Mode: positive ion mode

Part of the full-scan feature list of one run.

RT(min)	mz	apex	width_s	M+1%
15.41	334.292	1.2e2	4	29
15.49	184.984	1.1e2	7	-
15.78	606.537	8.8e1	3	-
15.80	395.195	2.5e2	5	28
15.81	552.505	9.6e1	32	46
15.89	594.547	1.0e2	33	-
15.91	566.519	9.9e1	50	51
15.91	578.521	9.1e1	17	-
15.95	285.285	2.2e2	4	-
15.96	284.276	8.7e2	3	-
15.99	580.530	9.7e1	15	-
16.00	250.167	1.1e2	5	-
16.02	367.262	2.9e2	4	-
16.02	310.269	2.2e3	3	-
16.02	311.290	1.4e3	4	23
16.02	293.269	2.8e2	5	-
16.02	310.805	1.4e2	2	-
16.02	619.559	1.3e2	6	-
16.04	222.142	1.2e2	5	-
16.07	578.516	9.4e1	47	-
16.09	592.530	1.1e2	33	-
16.09	580.525	9.2e1	3	-
16.10	564.505	9.2e1	72	-
16.13	580.534	9.3e1	5	-
16.15	576.504	8.8e1	45	-
16.17	608.552	9.4e1	5	-
16.18	336.299	1.4e3	3	-
16.18	337.308	4.6e2	3	-
16.18	319.280	3.7e2	4	33
16.18	290.197	1.2e2	4	-
16.25	633.104	1.3e2	3	-
16.26	633.097	1.2e2	5	63
16.27	594.546	9.5e1	40	-
16.29	336.310	1.7e2	6	24
16.35	580.531	9.1e1	15	-
16.40	580.527	8.8e1	9	-
16.44	610.135	1.2e2	12	-
16.53	324.307	2.5e2	4	-
16.55	101.074	1.5e2	69	14
16.62	592.531	1.0e2	20	-
